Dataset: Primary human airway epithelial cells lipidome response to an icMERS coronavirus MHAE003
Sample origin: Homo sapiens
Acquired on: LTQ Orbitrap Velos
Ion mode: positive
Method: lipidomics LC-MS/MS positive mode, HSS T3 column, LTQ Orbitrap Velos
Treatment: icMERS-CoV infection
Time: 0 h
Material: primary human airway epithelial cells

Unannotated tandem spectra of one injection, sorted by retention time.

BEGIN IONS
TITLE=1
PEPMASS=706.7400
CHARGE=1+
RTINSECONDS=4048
184.093 19
338.382 10
564.648 17
592.752 5
646.875 4
670.969 4
671.955 4
688.036 7
688.871 100
689.841 26
END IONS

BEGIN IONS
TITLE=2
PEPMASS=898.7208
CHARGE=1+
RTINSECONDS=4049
184.197 100
615.760 20
616.814 35
634.723 11
642.732 11
713.944 19
840.978 10
880.149 26
881.110 44
882.015 8
END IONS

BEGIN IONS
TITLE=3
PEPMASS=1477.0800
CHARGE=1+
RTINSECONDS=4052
849.803 49
873.073 42
873.898 67
874.772 43
875.834 89
876.772 100
882.753 45
899.731 74
900.896 44
901.862 82
END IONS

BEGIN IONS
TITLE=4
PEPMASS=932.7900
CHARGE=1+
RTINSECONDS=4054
108.968 5
126.124 6
132.120 5
182.787 5
184.073 100
460.002 5
469.663 4
524.784 5
600.536 5
778.434 4
END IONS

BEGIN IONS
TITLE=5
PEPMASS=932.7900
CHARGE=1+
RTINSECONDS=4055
577.682 98
605.753 16
615.705 20
631.765 19
880.011 42
881.993 70
898.058 100
914.125 19
915.098 76
916.116 25
END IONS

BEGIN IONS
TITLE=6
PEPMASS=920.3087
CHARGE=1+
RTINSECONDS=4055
149.045 59
167.055 25
221.084 100
222.085 24
225.043 86
226.043 21
239.095 62
281.051 23
295.103 25
299.062 46
END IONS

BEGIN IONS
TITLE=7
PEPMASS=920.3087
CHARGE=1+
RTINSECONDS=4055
149.045 59
167.055 23
221.084 100
225.043 89
239.095 64
281.051 28
295.103 30
299.062 52
355.070 13
369.122 10
END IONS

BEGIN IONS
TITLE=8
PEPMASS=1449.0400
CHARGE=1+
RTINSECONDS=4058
573.642 58
575.759 100
849.820 45
853.745 50
854.677 54
856.775 51
872.716 56
899.881 87
1390.163 49
1431.618 47
END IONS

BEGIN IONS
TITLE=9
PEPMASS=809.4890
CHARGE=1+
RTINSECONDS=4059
340.154 39
340.990 4
418.272 6
434.479 12
436.524 9
684.969 5
749.743 14
750.844 11
791.200 13
792.448 100
END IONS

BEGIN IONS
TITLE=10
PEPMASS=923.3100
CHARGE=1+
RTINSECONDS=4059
149.045 71
167.055 36
184.073 24
221.084 87
222.084 30
225.043 100
226.043 33
227.039 28
239.095 50
299.062 39
END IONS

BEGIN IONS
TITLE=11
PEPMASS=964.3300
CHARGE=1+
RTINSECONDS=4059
106.915 25
288.236 24
295.073 28
361.234 56
447.456 31
681.507 57
682.512 33
758.257 26
793.594 100
945.712 33
END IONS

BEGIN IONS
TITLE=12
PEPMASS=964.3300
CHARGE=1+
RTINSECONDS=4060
752.932 24
753.951 20
769.816 13
793.821 53
794.956 19
901.159 14
913.152 10
929.267 18
946.112 100
947.091 61
END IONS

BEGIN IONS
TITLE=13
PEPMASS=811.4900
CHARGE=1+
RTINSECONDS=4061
184.131 9
340.124 40
341.164 10
342.118 21
417.670 81
751.798 24
752.818 19
793.003 24
794.010 67
794.759 100
END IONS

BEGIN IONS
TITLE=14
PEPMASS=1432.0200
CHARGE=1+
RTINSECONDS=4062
577.796 30
578.749 32
579.849 52
845.738 26
851.690 26
852.864 71
853.782 100
854.780 70
855.775 28
882.629 28
END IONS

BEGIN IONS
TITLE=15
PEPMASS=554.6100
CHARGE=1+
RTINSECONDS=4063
536.047 100
END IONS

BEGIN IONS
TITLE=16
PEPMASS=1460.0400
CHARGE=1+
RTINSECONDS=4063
575.719 24
853.759 29
870.883 21
871.914 38
883.996 30
885.809 100
899.889 27
1401.100 24
1442.702 34
1450.330 28
END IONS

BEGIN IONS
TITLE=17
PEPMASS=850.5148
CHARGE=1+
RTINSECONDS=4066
552.775 11
577.706 100
791.535 22
792.772 71
793.859 13
795.923 46
807.857 15
808.952 14
833.154 25
834.094 58
END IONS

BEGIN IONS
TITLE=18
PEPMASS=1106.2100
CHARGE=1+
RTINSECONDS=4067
296.331 3
552.607 50
553.610 100
554.614 48
END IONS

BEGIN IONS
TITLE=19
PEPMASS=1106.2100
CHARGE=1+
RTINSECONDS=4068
552.849 51
553.826 100
554.782 52
END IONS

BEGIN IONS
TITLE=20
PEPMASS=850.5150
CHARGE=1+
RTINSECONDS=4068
550.758 16
576.683 100
788.037 17
790.941 29
791.944 45
794.940 36
807.878 30
815.022 16
832.956 77
833.970 16
END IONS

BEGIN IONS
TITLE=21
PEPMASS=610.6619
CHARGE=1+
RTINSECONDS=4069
149.045 51
221.084 47
285.010 100
296.331 67
297.334 73
299.062 36
352.393 44
353.397 80
355.070 67
591.662 75
END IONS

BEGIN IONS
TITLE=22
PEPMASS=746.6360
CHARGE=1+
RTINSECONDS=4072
184.164 11
552.837 100
553.500 7
605.786 24
729.069 9
END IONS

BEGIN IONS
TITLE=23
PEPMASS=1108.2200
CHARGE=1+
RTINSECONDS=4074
135.871 3
297.341 3
552.605 17
553.610 63
554.614 100
555.616 69
556.619 16
836.238 4
869.088 3
882.796 4
END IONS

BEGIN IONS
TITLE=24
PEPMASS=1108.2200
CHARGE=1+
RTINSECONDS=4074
552.872 16
553.879 68
554.849 100
555.812 68
556.820 20
END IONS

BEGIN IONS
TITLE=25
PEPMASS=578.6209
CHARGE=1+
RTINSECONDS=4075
559.908 53
560.832 100
561.922 45
END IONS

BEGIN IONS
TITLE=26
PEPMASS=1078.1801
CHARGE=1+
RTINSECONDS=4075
296.330 4
297.334 4
501.380 6
524.576 49
525.580 90
526.583 46
552.607 42
553.611 100
554.614 51
END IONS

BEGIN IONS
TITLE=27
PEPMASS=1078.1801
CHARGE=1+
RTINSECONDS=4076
524.773 55
525.764 82
526.776 32
552.811 62
553.787 100
554.780 37
END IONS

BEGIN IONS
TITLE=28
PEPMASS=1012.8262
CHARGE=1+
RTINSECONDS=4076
408.496 68
436.495 27
464.527 22
549.718 17
577.755 29
605.777 100
606.416 4
END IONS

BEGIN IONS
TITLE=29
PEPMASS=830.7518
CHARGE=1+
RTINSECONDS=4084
184.095 81
392.466 4
645.890 13
689.844 100
770.886 9
773.028 7
812.357 10
813.023 54
813.976 12
816.054 5
END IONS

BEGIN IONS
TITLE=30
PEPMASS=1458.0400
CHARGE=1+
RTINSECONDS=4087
605.628 35
822.686 32
851.880 68
853.723 100
863.697 32
871.105 35
879.783 87
880.753 38
882.708 42
891.786 37
END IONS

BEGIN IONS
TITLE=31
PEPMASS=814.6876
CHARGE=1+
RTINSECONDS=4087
184.087 100
494.554 20
496.591 24
520.604 26
545.647 34
546.653 60
572.668 25
574.762 19
797.974 55
798.911 94
END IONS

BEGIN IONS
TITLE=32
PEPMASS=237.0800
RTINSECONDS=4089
116.968 47
134.978 7
195.036 100
237.083 12
END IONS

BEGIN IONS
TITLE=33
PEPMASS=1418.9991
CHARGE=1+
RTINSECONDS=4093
825.870 46
826.639 100
843.778 30
844.854 33
853.680 78
854.653 38
867.215 33
871.535 46
873.791 39
1400.920 50
END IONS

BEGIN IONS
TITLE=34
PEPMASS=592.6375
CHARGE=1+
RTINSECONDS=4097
574.832 100
END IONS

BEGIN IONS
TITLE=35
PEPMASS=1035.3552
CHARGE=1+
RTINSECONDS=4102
473.528 59
474.547 87
501.456 62
725.625 91
768.813 68
975.207 63
992.169 54
1002.354 63
1017.282 93
1018.183 100
END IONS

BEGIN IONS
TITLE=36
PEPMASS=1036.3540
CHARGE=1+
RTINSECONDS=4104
629.815 50
698.738 47
740.799 68
797.112 41
896.049 40
977.181 41
978.192 53
979.139 100
1019.247 65
1020.393 62
END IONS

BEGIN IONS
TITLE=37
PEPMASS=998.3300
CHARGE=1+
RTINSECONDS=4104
221.116 50
281.146 37
295.177 59
296.192 42
297.240 61
369.250 53
370.257 42
371.277 100
980.148 39
981.211 48
END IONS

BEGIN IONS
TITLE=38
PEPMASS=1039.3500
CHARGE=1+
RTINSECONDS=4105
408.444 25
436.523 46
464.660 100
575.725 95
588.728 16
603.810 87
631.908 40
980.186 18
1021.260 45
1022.297 39
END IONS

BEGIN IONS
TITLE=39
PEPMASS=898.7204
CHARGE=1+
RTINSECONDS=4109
184.088 100
184.967 5
616.709 4
641.748 5
713.869 9
786.003 6
840.212 5
880.074 23
881.046 41
881.961 9
END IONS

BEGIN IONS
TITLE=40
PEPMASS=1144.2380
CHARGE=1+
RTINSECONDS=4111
531.702 12
540.635 19
541.595 18
552.812 42
557.683 16
566.835 23
592.881 100
788.921 14
1084.479 16
1126.324 28
END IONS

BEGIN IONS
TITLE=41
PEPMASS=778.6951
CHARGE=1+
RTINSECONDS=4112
493.674 41
507.672 100
521.679 45
522.767 26
533.698 32
535.679 46
561.697 26
743.895 33
761.063 36
761.944 53
END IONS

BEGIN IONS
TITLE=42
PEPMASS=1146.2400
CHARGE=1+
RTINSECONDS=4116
552.720 66
553.880 8
566.897 11
580.855 11
585.617 13
594.838 100
608.867 10
1114.305 34
1128.325 39
1129.223 12
END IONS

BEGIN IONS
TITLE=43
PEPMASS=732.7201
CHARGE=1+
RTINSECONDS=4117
109.101 3
111.117 3
123.117 3
184.073 100
END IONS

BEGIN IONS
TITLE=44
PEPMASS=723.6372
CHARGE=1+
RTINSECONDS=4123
578.860 20
596.629 19
599.704 23
625.810 26
665.872 14
679.770 12
680.817 13
705.026 31
705.930 100
706.836 38
END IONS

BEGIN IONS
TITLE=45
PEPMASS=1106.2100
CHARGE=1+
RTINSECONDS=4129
552.877 50
553.840 100
554.794 47
END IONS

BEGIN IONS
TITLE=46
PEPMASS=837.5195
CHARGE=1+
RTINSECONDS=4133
319.327 13
340.097 89
462.415 17
777.971 34
778.844 100
780.817 46
782.007 18
818.776 25
820.031 100
820.723 91
END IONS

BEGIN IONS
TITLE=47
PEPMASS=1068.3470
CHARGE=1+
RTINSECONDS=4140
149.045 66
167.055 21
221.084 100
222.084 21
225.043 93
239.095 61
281.051 27
299.062 46
604.536 34
605.542 28
END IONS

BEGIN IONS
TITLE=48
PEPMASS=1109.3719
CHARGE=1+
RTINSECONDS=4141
557.960 22
629.839 18
636.860 26
828.926 100
853.028 21
907.075 18
1051.341 28
1073.859 28
1075.321 23
1092.282 92
END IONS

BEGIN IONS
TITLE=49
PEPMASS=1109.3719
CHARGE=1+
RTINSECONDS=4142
504.600 23
553.883 68
554.891 100
555.878 86
556.824 70
605.916 20
1049.104 22
1051.141 23
1091.313 97
1092.333 43
END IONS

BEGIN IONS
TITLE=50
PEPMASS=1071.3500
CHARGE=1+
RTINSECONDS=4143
149.045 65
167.055 21
221.084 88
222.085 20
225.043 100
226.042 31
239.095 48
281.052 25
299.061 31
300.063 18
END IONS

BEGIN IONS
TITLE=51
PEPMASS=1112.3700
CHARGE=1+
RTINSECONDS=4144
523.608 35
526.714 35
554.548 30
790.757 75
829.852 26
844.232 62
856.908 28
1013.652 32
1055.279 33
1094.419 100
END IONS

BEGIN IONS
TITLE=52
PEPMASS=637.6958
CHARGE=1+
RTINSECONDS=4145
206.020 3
259.207 6
282.312 3
297.795 2
300.324 4
301.329 5
353.396 3
450.248 3
591.627 26
637.703 100
END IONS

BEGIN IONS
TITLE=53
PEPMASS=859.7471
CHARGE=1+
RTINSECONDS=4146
603.851 16
674.958 27
718.944 20
772.366 17
800.024 35
802.095 25
824.309 16
841.087 25
842.114 100
842.963 52
END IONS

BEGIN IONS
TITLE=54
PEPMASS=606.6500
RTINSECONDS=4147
588.829 100
589.912 30
END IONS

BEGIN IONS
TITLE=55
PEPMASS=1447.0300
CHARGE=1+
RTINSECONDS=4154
843.742 15
853.706 59
854.769 32
871.634 100
872.773 48
882.727 12
899.834 16
1287.563 10
1297.928 12
1428.445 13
END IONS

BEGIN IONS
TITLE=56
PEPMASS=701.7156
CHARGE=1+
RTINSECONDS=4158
309.382 7
491.758 7
519.725 7
575.782 7
617.837 7
645.908 6
655.958 8
665.909 10
682.944 7
683.956 100
END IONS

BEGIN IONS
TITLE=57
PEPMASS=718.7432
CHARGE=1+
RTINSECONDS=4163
184.128 5
524.834 3
577.724 32
662.915 4
683.984 7
699.965 6
700.991 25
701.958 100
END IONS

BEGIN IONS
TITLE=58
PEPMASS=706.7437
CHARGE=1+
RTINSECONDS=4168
184.213 10
622.950 11
632.966 3
653.937 13
671.003 6
671.977 100
674.931 3
688.063 10
688.982 43
689.963 37
END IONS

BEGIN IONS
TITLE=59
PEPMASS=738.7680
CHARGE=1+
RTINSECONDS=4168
606.933 15
607.917 61
631.866 13
674.025 16
681.027 30
695.837 14
702.834 13
703.944 32
720.987 100
722.020 40
END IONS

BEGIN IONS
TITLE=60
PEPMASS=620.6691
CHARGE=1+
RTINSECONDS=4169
584.940 12
585.871 12
602.865 100
603.852 91
END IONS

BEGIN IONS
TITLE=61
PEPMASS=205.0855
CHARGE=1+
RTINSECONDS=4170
81.091 20
130.998 13
135.109 40
144.920 24
162.209 34
164.100 29
175.838 18
186.015 18
187.222 62
188.182 100
END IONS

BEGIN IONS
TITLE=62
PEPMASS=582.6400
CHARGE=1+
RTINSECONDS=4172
353.654 6
563.963 100
564.923 7
END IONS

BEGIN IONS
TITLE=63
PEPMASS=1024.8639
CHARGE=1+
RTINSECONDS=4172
464.542 75
543.710 6
561.703 100
562.311 5
589.768 5
606.848 4
686.800 35
714.774 17
784.866 14
1007.204 11
END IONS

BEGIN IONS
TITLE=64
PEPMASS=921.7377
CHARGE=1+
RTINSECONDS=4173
599.740 35
600.736 35
601.764 30
602.771 33
624.751 19
626.767 13
861.939 20
862.990 22
904.067 45
905.051 100
END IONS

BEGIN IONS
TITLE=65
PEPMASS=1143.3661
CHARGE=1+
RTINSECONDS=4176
281.230 49
282.206 45
295.231 80
369.320 100
370.369 56
581.164 23
592.884 25
806.134 22
892.937 34
1127.508 37
END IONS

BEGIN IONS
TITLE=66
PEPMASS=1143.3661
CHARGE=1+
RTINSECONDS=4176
281.250 26
295.267 100
296.326 22
369.229 91
370.205 27
555.687 21
740.602 21
865.223 23
1041.636 22
1125.311 41
END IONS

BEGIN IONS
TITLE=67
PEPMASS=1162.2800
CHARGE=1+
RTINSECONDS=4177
580.639 49
581.642 100
582.645 50
END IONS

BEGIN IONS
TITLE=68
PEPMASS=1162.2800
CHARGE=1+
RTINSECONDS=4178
580.887 51
581.858 100
582.831 49
END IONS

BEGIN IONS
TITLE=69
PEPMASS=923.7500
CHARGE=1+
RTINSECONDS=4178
599.785 16
600.653 16
601.783 24
602.828 13
603.774 14
863.941 12
865.060 15
865.997 100
906.219 55
907.168 49
END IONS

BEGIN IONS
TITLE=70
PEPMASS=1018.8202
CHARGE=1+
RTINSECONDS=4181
878.239 33
885.801 32
940.133 22
943.072 37
959.326 19
983.467 45
984.310 33
1000.343 45
1001.404 100
1002.412 21
END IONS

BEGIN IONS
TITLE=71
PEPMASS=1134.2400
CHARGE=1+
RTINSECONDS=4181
296.331 5
297.336 3
552.607 50
553.611 93
554.614 44
580.639 46
581.642 100
582.645 52
END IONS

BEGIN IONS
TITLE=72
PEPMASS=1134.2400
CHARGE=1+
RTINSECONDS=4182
552.836 49
553.841 95
554.830 45
580.866 47
581.875 100
582.877 57
END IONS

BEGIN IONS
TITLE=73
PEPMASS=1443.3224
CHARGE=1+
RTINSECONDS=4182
826.115 27
836.081 26
866.683 46
868.070 46
870.060 58
1135.202 26
1194.554 33
1269.436 28
1293.536 94
1426.828 100
END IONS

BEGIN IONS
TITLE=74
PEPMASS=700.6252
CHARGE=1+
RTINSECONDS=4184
364.359 6
581.858 16
582.848 49
583.838 27
682.120 6
683.120 21
683.821 100
END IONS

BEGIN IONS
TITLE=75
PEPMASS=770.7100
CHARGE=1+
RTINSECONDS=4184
495.602 16
523.672 21
524.676 73
525.648 100
551.696 4
552.688 14
553.718 19
629.738 3
752.008 3
752.986 5
END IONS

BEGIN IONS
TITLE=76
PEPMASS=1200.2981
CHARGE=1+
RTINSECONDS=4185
580.901 34
596.765 100
597.693 60
606.867 16
613.665 59
615.324 12
620.914 54
639.778 25
761.664 11
1182.336 18
END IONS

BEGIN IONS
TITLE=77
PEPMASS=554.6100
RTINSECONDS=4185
296.331 33
297.335 42
298.338 5
300.326 4
301.329 5
535.601 23
536.604 6
554.614 100
END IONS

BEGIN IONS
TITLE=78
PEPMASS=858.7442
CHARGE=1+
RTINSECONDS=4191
559.671 34
561.657 76
573.666 41
575.707 17
587.696 63
589.688 14
601.693 26
603.717 12
824.039 18
841.983 100
END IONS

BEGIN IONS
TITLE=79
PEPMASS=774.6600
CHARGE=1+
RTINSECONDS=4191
517.591 83
518.621 43
523.639 13
545.625 100
546.626 54
573.670 35
574.672 14
580.828 56
756.013 22
757.005 34
END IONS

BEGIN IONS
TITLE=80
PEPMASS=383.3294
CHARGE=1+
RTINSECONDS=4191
81.071 23
165.205 24
175.140 41
229.267 23
240.745 23
265.845 29
327.343 100
328.222 29
329.045 33
341.652 68
END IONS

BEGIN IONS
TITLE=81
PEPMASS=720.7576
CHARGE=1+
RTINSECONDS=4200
184.031 4
367.393 5
423.463 4
563.718 4
577.644 5
579.782 4
685.973 19
702.161 9
703.103 30
703.916 100
END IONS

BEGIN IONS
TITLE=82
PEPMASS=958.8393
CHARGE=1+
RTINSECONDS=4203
635.764 23
637.793 41
649.922 10
659.814 20
701.920 11
901.038 10
924.133 47
940.301 36
941.254 100
942.136 96
END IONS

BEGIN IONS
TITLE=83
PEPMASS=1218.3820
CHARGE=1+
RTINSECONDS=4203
281.219 46
369.286 52
370.287 57
371.300 36
581.798 41
636.982 43
638.031 99
639.036 100
639.986 57
1201.414 43
END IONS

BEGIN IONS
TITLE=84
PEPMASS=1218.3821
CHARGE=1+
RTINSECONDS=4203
281.178 26
295.179 19
369.228 32
580.790 22
581.941 32
582.826 18
636.926 41
637.897 100
638.958 67
1200.515 20
END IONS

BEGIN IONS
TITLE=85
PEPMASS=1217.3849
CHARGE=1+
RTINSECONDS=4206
281.158 12
282.115 7
295.206 12
296.070 12
369.207 20
370.278 7
580.773 52
581.914 43
636.846 91
637.935 100
END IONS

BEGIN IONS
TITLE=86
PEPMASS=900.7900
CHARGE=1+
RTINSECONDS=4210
575.733 16
576.738 36
577.734 40
600.766 29
601.749 32
602.757 28
603.794 32
629.798 15
883.105 26
884.048 100
END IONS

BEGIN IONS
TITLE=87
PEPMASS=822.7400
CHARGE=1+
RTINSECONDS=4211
523.698 45
524.683 33
525.697 33
548.715 37
549.717 62
550.716 83
551.733 100
577.742 45
578.759 63
579.762 84
END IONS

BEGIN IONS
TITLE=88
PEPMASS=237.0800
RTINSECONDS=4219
116.968 46
134.978 6
195.036 100
237.083 13
END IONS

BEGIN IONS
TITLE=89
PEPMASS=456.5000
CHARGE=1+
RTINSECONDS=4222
303.779 41
357.729 46
367.659 34
368.437 43
371.415 23
396.392 17
400.415 25
409.688 27
410.652 52
438.393 100
END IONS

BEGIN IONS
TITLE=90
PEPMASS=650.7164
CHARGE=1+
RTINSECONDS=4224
367.454 8
632.009 5
633.023 30
633.882 100
END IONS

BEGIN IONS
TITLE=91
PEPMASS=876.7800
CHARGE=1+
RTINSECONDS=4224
576.738 34
577.745 32
578.779 39
595.747 42
597.706 44
603.772 26
605.767 27
606.778 29
623.774 37
860.057 100
END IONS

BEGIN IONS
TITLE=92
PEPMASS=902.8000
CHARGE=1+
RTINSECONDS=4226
597.727 24
601.751 15
602.754 20
603.716 24
604.754 19
621.714 51
623.757 60
649.755 31
885.138 16
886.052 100
END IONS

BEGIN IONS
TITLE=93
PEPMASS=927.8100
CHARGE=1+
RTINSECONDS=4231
95.086 9
184.073 100
185.077 10
599.501 14
601.517 6
621.484 24
623.500 21
645.486 11
649.514 13
671.498 11
END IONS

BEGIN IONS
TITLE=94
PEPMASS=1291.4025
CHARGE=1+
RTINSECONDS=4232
281.091 32
295.214 16
369.296 100
370.306 27
930.074 28
1004.343 13
1025.903 22
1150.154 13
1274.558 53
1286.804 15
END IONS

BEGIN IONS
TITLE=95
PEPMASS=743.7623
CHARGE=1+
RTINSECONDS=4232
421.518 6
435.531 7
477.672 7
491.728 6
533.740 7
673.914 6
685.940 6
697.962 5
708.068 10
725.930 100
END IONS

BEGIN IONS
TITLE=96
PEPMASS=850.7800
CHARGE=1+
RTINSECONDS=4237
549.742 32
550.707 98
551.692 100
576.744 29
577.736 41
578.734 35
579.743 39
604.784 27
605.745 37
833.965 49
END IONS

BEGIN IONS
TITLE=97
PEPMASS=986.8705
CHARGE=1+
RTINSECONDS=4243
665.736 13
687.983 15
928.146 13
929.154 14
941.133 19
951.241 14
952.182 32
968.301 28
969.265 100
970.209 72
END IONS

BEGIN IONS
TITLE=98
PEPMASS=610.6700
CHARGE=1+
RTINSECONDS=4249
352.690 9
592.033 100
593.021 8
END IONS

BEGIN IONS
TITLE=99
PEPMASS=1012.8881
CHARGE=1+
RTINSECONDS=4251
527.693 16
639.620 12
709.854 15
712.893 15
768.731 11
827.073 12
953.084 17
955.286 17
978.229 12
995.300 100
END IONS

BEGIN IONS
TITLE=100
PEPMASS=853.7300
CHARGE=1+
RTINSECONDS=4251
549.724 11
571.673 100
573.734 15
575.710 10
577.737 11
580.741 14
581.800 11
597.718 96
599.732 83
625.715 20
END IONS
